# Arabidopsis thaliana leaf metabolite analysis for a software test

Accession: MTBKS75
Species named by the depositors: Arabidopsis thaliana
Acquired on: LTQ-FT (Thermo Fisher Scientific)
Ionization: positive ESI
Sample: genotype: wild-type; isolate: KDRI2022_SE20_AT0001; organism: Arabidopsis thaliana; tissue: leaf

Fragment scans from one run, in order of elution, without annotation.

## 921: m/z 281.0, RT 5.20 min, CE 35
strong (>30%): 239.8
medium (5-30%): 257.3
weak (<5%): 258.0

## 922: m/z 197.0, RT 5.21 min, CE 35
strong (>30%): 151.1 152.6 153.2 169.1 179.2
medium (5-30%): 57.4 81.3 111.4 155.2 156.2 161.1 167.2 170.3 171.2 176.3 178.4 185.4 187.6

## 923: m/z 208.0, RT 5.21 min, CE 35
strong (>30%): 162.2 164.2 167.0 185.1 190.2
medium (5-30%): 144.3 149.2 157.2 163.4 175.9 179.4 180.3 182.2 187.4 189.2 196.0
weak (<5%): 111.1 126.2

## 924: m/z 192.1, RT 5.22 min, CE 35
strong (>30%): 151.1 164.2 171.1 174.2 179.9
medium (5-30%): 146.2 148.3 156.3 162.8 169.1 171.8 172.9 175.2 177.5 180.9 183.2 188.4 192.2

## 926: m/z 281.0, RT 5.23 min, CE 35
strong (>30%): 239.9
medium (5-30%): 257.4

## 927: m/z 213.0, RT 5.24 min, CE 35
strong (>30%): 166.9
medium (5-30%): 166.3 171.9 183.2 195.1
weak (<5%): 154.5 169.2 184.2 198.8 203.5 213.0

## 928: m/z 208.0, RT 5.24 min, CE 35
strong (>30%): 162.1 164.2 167.1 180.2 185.1 187.4 190.1
medium (5-30%): 128.3 163.3 165.3 166.1 179.0 186.7 188.5 189.5 191.1 196.1 199.2

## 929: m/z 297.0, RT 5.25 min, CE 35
strong (>30%): 183.1 251.1 253.1 268.8 274.0 283.0
medium (5-30%): 200.9 215.1 236.2 238.0 250.2 255.1 278.2 279.1 282.2 284.8 291.1 292.2

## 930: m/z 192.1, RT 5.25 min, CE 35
strong (>30%): 148.2 151.2 164.1 169.1 171.0 174.1 180.1 183.1
medium (5-30%): 145.2 146.2 147.6 149.4 150.5 156.4 162.1 172.7 177.9 179.3

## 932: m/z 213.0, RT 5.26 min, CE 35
strong (>30%): 167.0
medium (5-30%): 171.5 172.1 189.8 192.2
weak (<5%): 155.1 166.0 169.1 182.9 184.3 185.1 195.3 203.7

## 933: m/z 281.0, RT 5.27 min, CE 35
strong (>30%): 239.9
medium (5-30%): 257.3
weak (<5%): 235.1 256.0

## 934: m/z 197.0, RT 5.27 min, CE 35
strong (>30%): 151.1 153.2 169.1 176.2 185.0
medium (5-30%): 67.3 81.3 85.3 125.3 141.0 152.1 155.0 173.7 179.1 182.5 188.0
weak (<5%): 137.3 167.2

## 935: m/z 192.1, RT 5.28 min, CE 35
strong (>30%): 148.1 151.1 169.0 171.3 179.9 183.3
medium (5-30%): 136.3 146.2 156.3 163.6 164.2 172.4 174.2 175.2 177.2 178.2 180.6 182.6

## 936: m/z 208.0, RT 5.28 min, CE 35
strong (>30%): 164.3 167.0 185.1
medium (5-30%): 154.1 161.3 162.2 163.6 165.1 178.8 180.2 187.1 189.5 190.2 191.1 194.0 195.9 199.1 201.8

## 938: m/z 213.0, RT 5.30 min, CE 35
strong (>30%): 166.8
medium (5-30%): 172.1 189.7 195.1 200.9
weak (<5%): 149.1 169.3 171.3 183.2 184.3 198.7

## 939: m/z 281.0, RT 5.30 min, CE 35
strong (>30%): 239.8
weak (<5%): 256.7 257.6

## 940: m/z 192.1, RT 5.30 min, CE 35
strong (>30%): 148.3 151.1 164.2 169.1 171.2 178.0 179.8 182.8
medium (5-30%): 146.1 161.9 163.5 170.3 172.4 174.2 180.6 183.6 186.6 189.2

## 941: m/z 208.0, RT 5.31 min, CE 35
strong (>30%): 162.1 167.2
medium (5-30%): 85.2 122.5 152.2 164.1 165.2 166.4 178.3 180.2 185.1 187.1 189.4 190.3 195.7 196.6 198.5 208.3

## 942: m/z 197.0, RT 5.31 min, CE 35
strong (>30%): 151.1 176.1 179.1 184.9
medium (5-30%): 85.3 137.1 152.1 153.2 158.0 167.1 169.1 173.5 176.8 182.1 185.7 187.4 188.1 191.3

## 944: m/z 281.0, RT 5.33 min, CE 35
strong (>30%): 239.8
medium (5-30%): 257.7
weak (<5%): 256.7

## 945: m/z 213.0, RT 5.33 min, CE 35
strong (>30%): 166.9
medium (5-30%): 166.2 172.0 183.1 189.8 192.2 195.1 198.7 200.9
weak (<5%): 185.4 194.2 210.5

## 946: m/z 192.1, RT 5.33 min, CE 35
strong (>30%): 151.2 169.0 171.2 178.1 180.0 182.9
medium (5-30%): 131.2 133.2 138.4 145.3 146.2 148.1 156.3 160.1 164.1 174.2 188.8 191.9

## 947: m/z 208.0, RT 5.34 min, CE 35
strong (>30%): 167.0
medium (5-30%): 162.2 164.2 180.1 184.9 187.0 187.7 190.2 196.0
weak (<5%): 161.4 163.1 189.2 193.4 195.3 198.9 205.2

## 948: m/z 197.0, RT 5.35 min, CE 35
strong (>30%): 151.2 153.1 169.1 173.5 175.9 176.7 179.1 182.2 185.2
medium (5-30%): 85.2 150.6 152.2 167.1 183.1 184.2 188.1 192.0 194.3

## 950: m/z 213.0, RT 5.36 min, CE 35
strong (>30%): 167.2 189.8 199.0
medium (5-30%): 149.0 154.3 166.5 169.5 173.1 183.2 185.1 190.6 192.2 195.1 200.9 202.9 204.3 208.0 209.2

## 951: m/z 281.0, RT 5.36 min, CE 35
strong (>30%): 239.8
medium (5-30%): 235.1 252.9 257.5 266.6 268.7
weak (<5%): 85.3 195.3 243.9 259.0 260.0 265.5 275.4

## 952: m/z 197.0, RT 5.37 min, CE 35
strong (>30%): 151.1 173.5 176.2 182.3 183.1 185.0 188.1 196.9
medium (5-30%): 85.2 152.2 153.2 169.1 170.0 179.2 184.4 190.8 191.8 192.7

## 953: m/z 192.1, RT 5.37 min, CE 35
strong (>30%): 151.1 168.9 171.2 177.6 179.9
medium (5-30%): 145.1 146.2 148.2 156.2 164.2 170.2 174.3 182.7 183.4 186.3 187.0 188.8 191.9

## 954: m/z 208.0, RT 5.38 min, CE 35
strong (>30%): 162.1 167.0 187.1 195.8
medium (5-30%): 164.2 185.0 188.0 196.6 199.4 204.9
weak (<5%): 134.0 151.3 163.3 165.2 180.3 190.2 198.5 207.9

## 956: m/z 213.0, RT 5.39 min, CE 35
strong (>30%): 167.0 190.1 199.0 207.8
medium (5-30%): 149.2 150.3 166.3 169.2 171.3 172.1 183.2 185.1 192.1 195.1 199.6 201.0 204.1 206.1

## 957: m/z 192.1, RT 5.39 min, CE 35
strong (>30%): 151.2 168.7 171.1 177.4 180.0 183.0
medium (5-30%): 145.3 146.1 148.2 150.3 162.3 164.2 171.8 174.3 178.0 180.7 186.5 192.2

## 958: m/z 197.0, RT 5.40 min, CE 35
strong (>30%): 151.2 173.6 176.4 182.3 185.3 187.9
medium (5-30%): 85.2 126.1 152.2 169.1 175.4 178.2 179.1 183.1 184.1 191.5 194.3 196.9

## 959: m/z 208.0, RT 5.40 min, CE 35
strong (>30%): 167.0
medium (5-30%): 162.1 184.9 187.1 195.7
weak (<5%): 179.9 188.1 189.9 198.9 204.0 204.9

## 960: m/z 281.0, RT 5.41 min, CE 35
strong (>30%): 235.1 244.1 253.0 258.2 260.0 262.1 266.7 267.6 268.5
medium (5-30%): 195.2 222.2 237.2 263.2 265.1 269.2 272.1 273.2 278.7

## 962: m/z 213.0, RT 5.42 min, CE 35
strong (>30%): 166.9 190.1 198.9
medium (5-30%): 138.4 155.2 171.2 183.0 185.0 189.2 192.1 194.3 195.1 198.1 199.7 201.1 204.0 207.8
weak (<5%): 213.1

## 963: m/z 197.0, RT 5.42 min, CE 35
strong (>30%): 151.2 169.1 173.5 176.4 182.3 185.3 187.9
medium (5-30%): 85.2 137.2 152.1 153.1 155.3 179.3 183.1 184.0 191.4 192.1 196.9

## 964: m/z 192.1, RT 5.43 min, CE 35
strong (>30%): 151.1 168.7 171.2 177.5
medium (5-30%): 137.1 146.2 148.2 164.1 174.1 179.9 180.6 182.9 186.2 187.0 188.8
weak (<5%): 156.4 172.2 191.7

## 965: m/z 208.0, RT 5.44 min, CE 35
strong (>30%): 167.0
medium (5-30%): 162.0 180.0 184.9 187.0 195.8
weak (<5%): 164.2 188.0 190.1 204.8

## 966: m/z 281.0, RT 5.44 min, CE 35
strong (>30%): 222.1 235.1 244.2 245.2 253.1 257.7 259.9 262.1 266.3 267.0 268.6 275.7 278.2
medium (5-30%): 195.3 234.4 252.3 269.4 276.9

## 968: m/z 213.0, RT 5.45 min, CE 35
strong (>30%): 166.9
medium (5-30%): 149.4 171.9 190.0 195.2 199.0 204.3 207.8
weak (<5%): 185.1 192.1 200.9 206.5

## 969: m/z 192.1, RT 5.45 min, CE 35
strong (>30%): 151.1 168.8 171.2 177.5
medium (5-30%): 146.2 148.2 156.2 164.1 174.1 178.2 179.9 180.7 183.2 186.3 188.7 192.0
weak (<5%): 162.1 163.3

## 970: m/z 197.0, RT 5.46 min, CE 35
strong (>30%): 151.2 169.1 173.5 176.2 182.4 183.1 188.0
medium (5-30%): 85.3 179.1 181.8 184.1 184.9 185.6 188.7 191.2 192.2 193.9 196.9

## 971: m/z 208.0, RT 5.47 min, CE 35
strong (>30%): 167.1 187.1
medium (5-30%): 162.1 179.9 184.8 195.8
weak (<5%): 164.2 188.1 190.2 196.5 205.0

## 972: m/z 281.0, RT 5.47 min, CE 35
strong (>30%): 239.8
medium (5-30%): 222.3 235.0 244.3 245.2 252.9 256.6 257.8 261.9 265.3 266.4 268.2 269.2
weak (<5%): 195.1 236.7 263.0 271.5 276.3

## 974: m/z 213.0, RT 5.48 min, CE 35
strong (>30%): 166.9
medium (5-30%): 166.2 171.5 172.2 190.0 199.1
weak (<5%): 148.7 169.0 185.1 192.4 195.0 198.1 207.7

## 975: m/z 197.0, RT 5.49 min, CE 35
strong (>30%): 151.1 169.2 173.6 176.1 182.3 185.5
medium (5-30%): 152.2 153.1 175.2 179.2 181.7 183.3 184.3 187.9 188.6 191.5 192.5 197.0

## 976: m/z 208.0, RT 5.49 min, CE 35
strong (>30%): 167.0 187.1 195.9
medium (5-30%): 162.1 164.2 165.1 180.0 184.9 188.1 190.2 199.0 204.6 205.3
weak (<5%): 145.2 163.0 181.1 189.3 194.0

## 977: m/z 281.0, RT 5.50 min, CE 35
strong (>30%): 239.8
medium (5-30%): 235.0 245.2 257.6 268.5
weak (<5%): 260.1

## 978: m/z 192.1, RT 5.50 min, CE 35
strong (>30%): 151.0
medium (5-30%): 164.2 168.8 171.0 179.9
weak (<5%): 85.2 146.2 148.2 156.2 162.0 174.1 177.6 182.5 183.4

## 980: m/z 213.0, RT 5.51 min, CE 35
strong (>30%): 166.8
medium (5-30%): 171.9 195.1
weak (<5%): 155.2 170.6 183.3 184.1 189.6 191.3 194.4 198.8

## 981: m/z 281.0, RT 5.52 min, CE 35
strong (>30%): 239.8
medium (5-30%): 257.0
weak (<5%): 234.9

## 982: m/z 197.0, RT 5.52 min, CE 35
strong (>30%): 85.2 151.1 153.2 169.2 179.2 183.1
medium (5-30%): 99.2 114.3 123.3 137.2 139.1 167.2 168.4 176.3 185.0 186.0 192.6 197.2

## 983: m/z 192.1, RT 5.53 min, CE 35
strong (>30%): 151.1
medium (5-30%): 85.2 148.1 164.0 169.0 174.0 180.2
weak (<5%): 146.2 156.4 161.9 179.5 182.8 185.2

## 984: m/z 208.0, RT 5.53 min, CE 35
strong (>30%): 167.0 187.1 196.0
medium (5-30%): 162.1 163.2 164.1 180.2 185.1 190.2
weak (<5%): 123.5 165.1 189.6 199.4 204.7

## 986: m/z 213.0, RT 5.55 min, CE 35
strong (>30%): 167.0
medium (5-30%): 166.3 171.9
weak (<5%): 185.1 192.5

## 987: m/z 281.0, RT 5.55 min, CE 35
strong (>30%): 239.9
medium (5-30%): 257.5
weak (<5%): 256.5

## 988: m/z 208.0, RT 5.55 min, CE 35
strong (>30%): 164.2 167.0 187.1 195.8
medium (5-30%): 152.7 162.2 180.1 184.5 185.1 190.2 204.9
weak (<5%): 150.2 151.3 163.3 165.3 180.7 197.0 204.0

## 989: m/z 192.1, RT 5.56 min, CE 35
strong (>30%): 151.2
medium (5-30%): 85.1 145.3 146.1 147.6 148.3 153.4 156.0 163.4 164.2 169.1 171.2 174.2 175.1 185.3 187.1
weak (<5%): 161.3 183.4

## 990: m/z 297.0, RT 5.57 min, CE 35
strong (>30%): 183.1 200.9 251.1
medium (5-30%): 199.1 215.2 250.4 253.1 256.1 268.7 273.3 274.0 279.3 281.9 284.9 287.0
weak (<5%): 217.1 236.3 267.2

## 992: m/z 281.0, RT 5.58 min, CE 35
strong (>30%): 240.0
medium (5-30%): 239.3 257.5
